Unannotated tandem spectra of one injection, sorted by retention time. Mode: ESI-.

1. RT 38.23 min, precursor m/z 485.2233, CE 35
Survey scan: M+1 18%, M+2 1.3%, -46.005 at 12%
439.3203; 0.75
440.3825; 1.00

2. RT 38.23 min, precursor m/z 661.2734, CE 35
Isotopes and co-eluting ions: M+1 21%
224.8322; 0.40
301.2081; 0.46
345.1694; 1.00
354.0880; 0.40
517.4973; 0.36
519.1812; 0.83
528.9005; 0.34
599.0728; 0.30
617.0775; 0.82

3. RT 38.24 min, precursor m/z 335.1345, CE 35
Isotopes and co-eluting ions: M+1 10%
100.9354; 0.04
131.0013; 0.05
173.1271; 1.00
215.0791; 0.05
245.0830; 0.25
275.0644; 0.57
293.2781; 0.12
317.1302; 0.07

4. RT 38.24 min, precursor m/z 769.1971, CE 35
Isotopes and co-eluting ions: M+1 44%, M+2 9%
268.0627; 0.12
269.0740; 0.66
270.0736; 0.12
283.0692; 0.14
284.1612; 0.05
311.0882; 0.13
485.4122; 0.07
575.2658; 0.11
593.2686; 1.00
594.3006; 0.44

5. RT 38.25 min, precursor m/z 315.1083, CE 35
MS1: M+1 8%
243.1469; 0.05
269.1270; 0.13
286.0479; 0.06
300.1535; 1.00
300.9413; 0.18

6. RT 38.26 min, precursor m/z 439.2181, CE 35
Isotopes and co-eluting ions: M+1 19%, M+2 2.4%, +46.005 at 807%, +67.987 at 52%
161.0345; 0.14
307.2186; 1.00

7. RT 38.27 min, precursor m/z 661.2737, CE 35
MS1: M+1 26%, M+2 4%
299.9822; 0.25
368.9854; 0.35
485.0745; 0.55
497.2285; 0.93
543.3172; 0.35
561.4426; 0.51
572.4728; 1.00

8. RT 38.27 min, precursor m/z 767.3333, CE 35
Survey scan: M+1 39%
243.0213; 0.07
305.1253; 0.19
309.2122; 0.09
327.2490; 0.92
381.3257; 0.09
417.4127; 0.09
439.4466; 0.12
447.2681; 0.13
489.2054; 0.12
525.5522; 0.13
557.3492; 0.15
591.4633; 0.12
605.3340; 0.14
645.2108; 0.10
659.2354; 0.07
667.3790; 0.09
680.8160; 0.11
682.4114; 0.14
687.6915; 0.10
723.4263; 0.77
749.0516; 1.00
753.3278; 0.21

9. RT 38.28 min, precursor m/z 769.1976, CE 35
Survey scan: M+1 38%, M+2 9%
225.0943; 0.05
268.0640; 0.15
269.0488; 0.64
270.0986; 0.26
283.1014; 0.16
284.0735; 0.07
311.1327; 0.15
485.2073; 0.08
575.3206; 0.08
576.2625; 0.08
593.2300; 0.96
594.3138; 1.00
702.3476; 0.05

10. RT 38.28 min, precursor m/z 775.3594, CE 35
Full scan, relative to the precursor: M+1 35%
317.2002; 0.28
326.9558; 0.19
419.3785; 0.22
483.2386; 0.37
551.5230; 0.14
579.4747; 0.15
595.3920; 0.62
599.6082; 0.31
613.3167; 0.22
653.3782; 0.17
660.7075; 0.44
675.1309; 0.14
687.3661; 0.20
695.0136; 0.24
703.2426; 0.14
711.9000; 0.27
713.2991; 0.38
730.4287; 0.14
731.5102; 0.73
739.6559; 0.25
753.1931; 0.15
757.4486; 1.00

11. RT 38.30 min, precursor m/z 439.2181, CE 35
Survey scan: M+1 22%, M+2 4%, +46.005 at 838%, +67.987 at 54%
161.0278; 0.15
307.2261; 1.00

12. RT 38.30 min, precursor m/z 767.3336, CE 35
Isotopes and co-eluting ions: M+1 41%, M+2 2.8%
305.3754; 0.04
327.2172; 1.00
417.1871; 0.07
418.4980; 0.04
507.2941; 0.05
585.3954; 0.05
587.2356; 0.05
591.3755; 0.09
605.3224; 0.23
616.5078; 0.05
633.2716; 0.07
634.4272; 0.07
636.4512; 0.04
647.4103; 0.05
651.2902; 0.11
669.3766; 0.05
677.0203; 0.05
681.3032; 0.12
687.5986; 0.06
723.0883; 0.38
748.5048; 0.07
749.2830; 0.09

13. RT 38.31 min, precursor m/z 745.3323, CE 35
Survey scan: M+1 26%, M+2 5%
305.2338; 0.71
417.2936; 0.06
497.3502; 0.07
583.1317; 0.06
601.4145; 0.05
701.4089; 1.00

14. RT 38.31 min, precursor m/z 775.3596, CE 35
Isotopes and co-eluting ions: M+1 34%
305.1735; 0.19
327.3848; 0.14
335.4105; 0.15
403.0350; 0.29
433.1997; 0.13
483.2434; 0.14
515.4772; 0.12
523.2897; 0.18
595.2730; 0.18
601.4975; 0.17
613.2762; 1.00
627.6338; 0.36
653.2579; 0.16
654.1142; 0.14
675.2253; 0.14
685.3120; 0.26
688.7838; 0.36
703.3599; 0.12
730.9933; 0.43
731.6101; 0.14
755.6017; 0.18
757.1854; 0.40

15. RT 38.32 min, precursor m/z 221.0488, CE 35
120.9963; 1.00

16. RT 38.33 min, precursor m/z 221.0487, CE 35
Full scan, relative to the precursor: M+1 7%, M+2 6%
120.8782; 1.00

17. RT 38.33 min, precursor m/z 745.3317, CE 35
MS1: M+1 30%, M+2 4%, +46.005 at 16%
305.1088; 0.64
321.3406; 0.05
417.2444; 0.06
469.6525; 0.06
701.3028; 1.00
727.4470; 0.06

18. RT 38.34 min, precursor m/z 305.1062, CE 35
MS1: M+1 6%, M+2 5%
96.9394; 1.00
261.1807; 0.10

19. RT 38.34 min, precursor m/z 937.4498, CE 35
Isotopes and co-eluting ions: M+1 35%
305.0461; 0.22
496.0151; 0.20
517.0596; 0.10
605.4961; 0.14
608.3569; 0.12
613.8568; 0.37
629.4594; 0.09
643.6056; 0.15
649.6861; 0.10
700.7095; 0.22
757.6342; 0.29
785.3989; 0.11
851.5070; 0.37
861.2123; 0.08
875.1224; 0.09
877.3291; 0.20
893.3206; 1.00
900.5022; 0.13
901.8002; 0.27
917.8934; 0.39
919.4869; 0.83
920.3264; 0.11

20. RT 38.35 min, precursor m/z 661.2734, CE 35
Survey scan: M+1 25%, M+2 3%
338.2645; 0.30
402.2056; 0.10
417.4283; 0.05
456.1187; 0.09
459.3130; 0.20
461.3326; 0.10
485.2249; 0.10
486.7411; 0.08
498.6658; 0.11
542.3149; 0.15
573.1723; 0.10
574.4619; 1.00
600.3097; 0.14
618.3204; 0.29
644.4391; 0.39
645.8144; 0.05

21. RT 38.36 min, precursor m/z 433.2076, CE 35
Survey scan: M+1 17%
160.9929; 0.07
225.1864; 0.06
387.1117; 1.00

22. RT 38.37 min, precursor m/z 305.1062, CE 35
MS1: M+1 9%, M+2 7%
205.0348; 0.08
217.0665; 0.04
225.2721; 0.07
243.2757; 0.06
258.9478; 0.05
261.2473; 1.00
287.2640; 0.40

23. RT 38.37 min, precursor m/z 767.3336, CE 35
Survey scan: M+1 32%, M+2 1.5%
268.1881; 0.16
269.1437; 0.49
283.1702; 0.08
311.1624; 0.05
327.2194; 0.14
328.2917; 0.09
341.1073; 0.06
383.1325; 0.06
429.0399; 0.04
485.1501; 0.05
486.9639; 0.04
546.2650; 0.08
575.3694; 0.09
593.2089; 1.00
606.4630; 0.11
639.0340; 0.07
677.7661; 0.04
680.9258; 0.05
696.2304; 0.05
723.7946; 0.05
724.6569; 0.04
749.9425; 0.19

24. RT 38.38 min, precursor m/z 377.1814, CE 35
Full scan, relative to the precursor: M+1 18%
151.1112; 0.11
178.9511; 0.10
215.0541; 0.47
284.2816; 0.06
292.7668; 0.06
295.0923; 0.08
315.1540; 0.07
317.3703; 0.10
330.1223; 0.07
331.2828; 1.00
341.4164; 0.07
345.1954; 0.11
359.3461; 0.72

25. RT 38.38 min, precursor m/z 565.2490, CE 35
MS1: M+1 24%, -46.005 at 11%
218.9068; 0.06
221.1348; 0.10
270.0594; 0.22
282.9849; 0.07
306.2021; 0.11
307.1843; 0.07
323.3541; 0.06
357.0150; 0.07
366.4164; 0.09
389.1591; 0.37
397.0085; 0.10
403.3240; 0.20
446.9158; 0.11
465.2712; 0.16
475.4225; 0.14
479.4404; 0.06
483.2260; 0.09
503.3925; 0.06
519.3708; 0.49
521.3232; 0.20
529.4785; 0.07
547.3884; 1.00

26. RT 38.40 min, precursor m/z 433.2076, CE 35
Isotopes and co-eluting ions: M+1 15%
161.0034; 0.08
225.1997; 0.10
386.1776; 0.13
387.1553; 1.00

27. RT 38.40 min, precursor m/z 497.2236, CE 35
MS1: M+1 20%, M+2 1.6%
156.8912; 0.09
161.0860; 0.09
174.9771; 0.22
229.1323; 0.06
274.8681; 0.08
321.1624; 1.00
365.1330; 0.07
379.2655; 0.38
397.0620; 0.06
437.2562; 0.68
451.2942; 0.20
453.3117; 0.06
461.3141; 0.31
478.4832; 0.12
479.4554; 0.60

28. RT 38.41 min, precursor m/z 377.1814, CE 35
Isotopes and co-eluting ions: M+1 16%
173.0957; 0.06
194.1014; 0.06
215.1201; 0.05
317.2310; 0.04
329.3127; 0.13
331.3044; 1.00
341.3770; 0.04
343.2904; 0.06
359.3896; 0.23

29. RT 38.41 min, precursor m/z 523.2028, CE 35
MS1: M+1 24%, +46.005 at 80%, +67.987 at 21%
299.1400; 0.10
333.1495; 0.21
334.2856; 0.06
337.2737; 0.08
339.0555; 0.15
361.0948; 0.36
361.7047; 0.22
378.2472; 0.24
379.4021; 0.07
397.1008; 0.10
449.4606; 0.34
459.4198; 0.12
477.4047; 0.26
486.7222; 0.06
487.4411; 0.38
504.5251; 0.76
505.4543; 1.00

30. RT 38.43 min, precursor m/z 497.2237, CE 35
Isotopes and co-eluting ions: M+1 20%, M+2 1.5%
157.0026; 0.14
159.0380; 0.09
161.0027; 0.14
175.0777; 0.40
196.9862; 0.04
255.3164; 0.05
274.9510; 0.08
291.1221; 0.05
302.9059; 0.09
321.2684; 0.90
365.3278; 0.05
379.3206; 0.24
391.3360; 0.07
396.8757; 0.11
409.1389; 0.10
410.4954; 0.05
417.4212; 0.13
437.3609; 0.70
451.0019; 0.20
461.5550; 0.17
477.6819; 0.04
479.3889; 1.00

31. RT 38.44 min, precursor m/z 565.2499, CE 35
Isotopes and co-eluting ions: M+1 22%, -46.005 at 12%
192.9189; 0.08
251.2113; 0.09
307.3001; 0.08
323.4020; 0.13
355.2066; 0.17
361.3615; 0.08
369.2520; 0.11
371.0640; 0.20
375.1482; 0.16
388.3655; 0.09
389.3132; 1.00
403.1166; 0.17
407.3931; 0.12
465.6987; 0.13
469.2960; 0.10
479.3883; 0.16
503.6125; 0.16
505.4269; 0.08
519.3330; 0.29
521.0345; 0.08
529.3871; 0.09
547.3350; 0.99

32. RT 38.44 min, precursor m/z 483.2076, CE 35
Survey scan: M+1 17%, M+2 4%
156.8970; 0.05
160.9008; 0.15
175.0264; 0.18
192.9923; 0.06
307.1880; 0.34
321.3616; 0.24
335.2770; 0.07
337.1157; 0.15
351.3618; 0.25
356.1580; 0.06
365.2436; 0.14
383.0593; 0.06
396.3792; 0.12
403.2357; 0.07
423.2968; 0.28
437.3698; 1.00
439.2361; 0.08
447.2492; 0.06
463.3851; 0.14
465.2982; 0.36

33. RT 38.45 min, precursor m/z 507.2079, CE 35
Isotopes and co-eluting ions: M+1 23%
462.6670; 0.09
463.3849; 1.00

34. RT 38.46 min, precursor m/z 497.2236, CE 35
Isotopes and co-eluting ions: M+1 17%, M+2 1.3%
156.9802; 0.17
158.8654; 0.05
160.9930; 0.15
174.9114; 0.34
304.0461; 0.05
313.9589; 0.05
321.2980; 0.72
322.2714; 0.32
365.2620; 0.07
397.2190; 0.09
409.9373; 0.05
417.3973; 0.25
418.1729; 0.05
435.2144; 0.09
437.2044; 0.64
438.3015; 0.14
451.1269; 0.04
452.3503; 0.13
461.3482; 0.07
479.2368; 1.00
480.3741; 0.26

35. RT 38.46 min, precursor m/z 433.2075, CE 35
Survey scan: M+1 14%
225.1607; 0.06
387.1876; 1.00
388.2188; 0.17

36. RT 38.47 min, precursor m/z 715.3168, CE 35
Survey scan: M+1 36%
297.9318; 0.07
337.2535; 0.16
339.3404; 0.12
343.4240; 0.12
371.0912; 0.13
387.0110; 0.19
435.4415; 0.18
459.2459; 0.18
493.3296; 0.42
509.0860; 0.24
546.8063; 0.08
551.4277; 0.11
553.4886; 1.00
594.2729; 0.11
599.5130; 0.32
614.7895; 0.24
615.4359; 0.25
626.3519; 0.50
627.2870; 0.88
629.4656; 0.14
695.9966; 0.51
697.3924; 0.59

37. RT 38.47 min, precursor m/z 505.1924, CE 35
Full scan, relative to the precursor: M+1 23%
156.9176; 0.12
172.9604; 0.18
175.0046; 0.28
179.0228; 0.15
190.9443; 0.34
193.1231; 0.19
210.2242; 0.23
233.2210; 0.15
294.1085; 0.11
299.1118; 0.11
329.2407; 0.23
335.0820; 0.12
337.1393; 0.26
373.4201; 0.14
387.3473; 0.45
445.3242; 0.82
458.3096; 0.14
459.2491; 0.66
461.2824; 0.13
469.2639; 0.19
487.3714; 1.00
490.1332; 0.12

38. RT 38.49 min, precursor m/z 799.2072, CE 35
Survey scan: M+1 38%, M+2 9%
239.1039; 0.05
240.1256; 0.05
255.2207; 0.06
283.0647; 0.13
284.0604; 0.12
298.1106; 0.09
299.1915; 1.00
313.1436; 0.14
341.2014; 0.11
605.2675; 0.05
623.3487; 0.74
755.3781; 0.04

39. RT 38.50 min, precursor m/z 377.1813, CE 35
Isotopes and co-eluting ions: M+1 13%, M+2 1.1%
179.0799; 0.10
216.1188; 0.10
287.9770; 0.05
331.1077; 0.35
332.3206; 1.00
359.3625; 0.08
360.3220; 0.13

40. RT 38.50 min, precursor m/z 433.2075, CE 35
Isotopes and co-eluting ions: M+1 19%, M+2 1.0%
160.8958; 0.08
225.1793; 0.05
387.1730; 1.00
388.2436; 0.43

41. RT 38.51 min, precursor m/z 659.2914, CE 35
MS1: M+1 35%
284.8885; 0.22
365.1359; 0.91
407.6544; 0.11
417.2095; 0.72
431.2736; 0.14
437.3241; 0.14
479.2838; 0.14
483.2009; 0.09
497.4412; 0.33
509.4517; 0.34
513.5595; 0.09
515.1586; 0.13
521.2871; 0.18
526.9956; 0.88
567.5462; 0.11
569.2858; 0.14
571.5465; 0.19
585.3721; 0.26
597.3609; 0.14
609.9246; 0.18
615.3785; 0.83
641.4629; 1.00

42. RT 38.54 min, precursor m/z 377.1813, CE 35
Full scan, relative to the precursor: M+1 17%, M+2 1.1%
179.9064; 0.11
180.8622; 0.10
187.9981; 0.04
260.2565; 0.06
317.2505; 0.05
331.2648; 0.22
332.1176; 1.00
333.9872; 0.06
347.3506; 0.06

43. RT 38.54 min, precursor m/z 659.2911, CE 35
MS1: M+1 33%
240.9971; 0.21
365.0819; 0.25
390.9495; 0.07
407.0326; 0.07
417.2767; 0.19
430.9691; 0.10
437.1672; 0.34
449.3147; 0.07
461.5153; 0.07
483.6974; 0.11
491.1769; 0.06
515.3472; 0.09
527.2861; 0.26
551.4580; 0.06
554.4343; 0.07
571.3949; 0.14
585.2145; 0.17
597.2796; 0.19
599.3008; 0.14
615.4396; 0.29
641.3700; 1.00
642.4366; 0.06

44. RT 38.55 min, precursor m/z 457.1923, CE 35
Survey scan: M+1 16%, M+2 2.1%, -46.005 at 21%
411.2213; 1.00

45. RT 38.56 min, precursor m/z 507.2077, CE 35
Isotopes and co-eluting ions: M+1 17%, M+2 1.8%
335.1419; 0.06
447.1849; 0.05
461.3379; 1.00
489.4698; 0.06

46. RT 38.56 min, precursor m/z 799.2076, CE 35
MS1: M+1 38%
239.0346; 0.05
240.1129; 0.06
255.0745; 0.06
283.1126; 0.10
284.1550; 0.13
298.3060; 0.12
299.1283; 1.00
300.1869; 0.14
313.0987; 0.10
341.1252; 0.11
485.1428; 0.05
605.2238; 0.06
623.2385; 0.68
624.2347; 0.23

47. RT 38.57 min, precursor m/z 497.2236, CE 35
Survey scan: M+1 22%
157.0588; 0.35
158.1519; 0.08
159.1562; 0.08
160.9881; 0.23
174.9712; 0.32
213.2538; 0.04
255.2325; 0.06
321.2034; 0.91
322.2449; 0.13
335.1773; 0.10
365.1540; 0.11
379.3099; 0.22
391.3694; 0.06
393.1979; 0.05
410.1753; 0.06
417.4402; 0.19
437.1625; 0.71
438.3445; 0.31
461.2762; 0.14
462.3652; 0.17
479.2599; 1.00
480.3929; 0.19

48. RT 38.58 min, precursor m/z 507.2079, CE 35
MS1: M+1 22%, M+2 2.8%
335.2074; 0.08
461.2479; 1.00
489.2338; 0.09

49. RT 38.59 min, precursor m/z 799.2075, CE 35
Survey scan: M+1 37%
240.0793; 0.07
255.0730; 0.06
256.1829; 0.04
283.0985; 0.11
284.0585; 0.13
298.2736; 0.11
299.1507; 1.00
300.1910; 0.19
313.0764; 0.10
341.0990; 0.09
605.2924; 0.05
623.2376; 0.67
624.2534; 0.27

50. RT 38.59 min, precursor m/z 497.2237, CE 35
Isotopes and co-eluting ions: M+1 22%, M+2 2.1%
156.9946; 0.09
161.0638; 0.07
174.9892; 0.17
200.9074; 0.04
321.2284; 0.14
322.2832; 0.15
323.1902; 0.30
337.0393; 0.04
367.2676; 0.10
380.8554; 0.06
391.3879; 0.04
399.2384; 0.05
411.3176; 0.05
437.3112; 0.06
438.2746; 0.22
439.3712; 0.39
453.3058; 1.00
457.2613; 0.23
463.3361; 0.10
480.3310; 0.37
481.3385; 0.50

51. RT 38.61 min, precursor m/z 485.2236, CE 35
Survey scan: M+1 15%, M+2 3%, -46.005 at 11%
439.3665; 1.00

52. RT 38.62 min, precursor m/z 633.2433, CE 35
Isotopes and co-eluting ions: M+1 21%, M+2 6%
214.1709; 0.12
296.3091; 0.10
306.2441; 0.16
319.1182; 0.13
407.2307; 0.16
425.1611; 0.25
457.3608; 0.11
489.2550; 0.18
495.2192; 0.16
529.2828; 0.10
530.3109; 0.40
531.2452; 0.50
540.1923; 0.18
571.4412; 0.13
573.3770; 0.18
587.3581; 0.35
589.6959; 0.20
590.6309; 0.11
597.4060; 0.31
602.4075; 0.15
614.6753; 1.00
615.4230; 0.54

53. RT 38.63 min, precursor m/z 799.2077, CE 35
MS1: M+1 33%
240.0869; 0.10
241.1063; 0.05
255.0929; 0.09
256.0849; 0.06
283.1089; 0.08
284.0895; 0.13
285.1057; 0.07
298.3260; 0.13
299.1456; 1.00
300.1372; 0.72
301.1263; 0.23
313.1477; 0.09
314.1347; 0.08
341.1315; 0.08
342.2359; 0.05
477.3945; 0.12
579.2122; 0.05
606.2160; 0.05
623.2596; 0.25
624.2770; 0.73
625.2736; 0.47
639.1995; 0.20

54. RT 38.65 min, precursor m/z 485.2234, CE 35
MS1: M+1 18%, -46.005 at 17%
439.2547; 1.00

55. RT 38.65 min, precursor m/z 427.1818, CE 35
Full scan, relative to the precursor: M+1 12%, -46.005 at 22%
185.0638; 0.07
235.2718; 0.07
242.0452; 0.12
249.1208; 0.24
265.0631; 0.26
273.7565; 0.09
294.2604; 0.09
295.2853; 0.19
303.2831; 0.06
363.3990; 0.09
365.2960; 0.14
381.2044; 1.00
383.2542; 0.49
397.2762; 0.11
400.4728; 0.05
409.2992; 0.66

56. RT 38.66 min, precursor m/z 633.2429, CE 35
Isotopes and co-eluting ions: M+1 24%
283.2573; 0.13
295.1952; 0.13
337.0836; 0.15
361.1806; 0.39
407.2451; 0.18
408.2450; 0.13
417.3550; 0.31
419.3710; 0.20
447.0395; 0.30
455.4727; 0.11
463.7543; 0.16
489.2159; 0.25
512.0995; 0.36
530.2410; 0.90
531.4385; 0.38
532.3235; 0.31
571.5126; 0.43
587.1395; 0.45
589.4511; 0.33
597.2109; 0.18
614.5017; 0.25
615.3398; 1.00

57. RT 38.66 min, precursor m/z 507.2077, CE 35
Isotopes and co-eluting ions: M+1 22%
157.0669; 0.06
174.8620; 0.22
275.1978; 0.08
335.1829; 0.83
336.1466; 0.30
392.2498; 0.07
445.2960; 0.06
446.4002; 0.06
447.4398; 0.16
448.3524; 0.15
461.2009; 0.15
462.3504; 1.00
471.3527; 0.06
472.3128; 0.08
489.3570; 0.52
490.4248; 0.31

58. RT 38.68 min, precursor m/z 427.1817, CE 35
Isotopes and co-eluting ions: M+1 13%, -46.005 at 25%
233.0100; 0.04
239.0914; 0.06
247.1637; 0.10
265.0723; 0.09
295.0801; 0.09
307.3725; 0.07
335.2422; 0.08
381.3189; 1.00
383.2733; 0.15
384.2888; 0.04

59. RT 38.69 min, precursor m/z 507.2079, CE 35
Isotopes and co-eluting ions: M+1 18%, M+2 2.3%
156.9796; 0.11
174.9061; 0.15
275.1111; 0.08
335.0925; 1.00
336.2065; 0.10
337.2240; 0.07
353.1743; 0.06
427.3122; 0.05
445.3937; 0.08
447.1758; 0.37
448.3088; 0.09
461.3125; 0.42
462.2682; 0.78
472.4741; 0.05
489.3019; 0.36
490.2854; 0.18

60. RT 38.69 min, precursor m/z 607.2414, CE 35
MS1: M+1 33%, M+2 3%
253.2781; 0.04
365.4479; 0.07
423.0098; 0.06
430.7050; 0.07
431.3877; 0.15
435.4545; 0.08
475.2507; 0.05
527.2073; 0.13
547.4028; 0.09
561.1866; 0.10
562.6518; 0.06
563.4478; 0.09
571.2962; 0.09
577.1364; 0.08
587.2283; 0.05
589.4012; 1.00

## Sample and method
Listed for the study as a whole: Petroselinum crispum, blank sample
Acquired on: LTQ-FT (Thermo Fisher Scientific)
Sample: tissue: shoot; cultivar: Paramount; treatment: cultivation shelf grown; organism: Petroselinum crispum
Data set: LC-MS analysis of parsley
Repository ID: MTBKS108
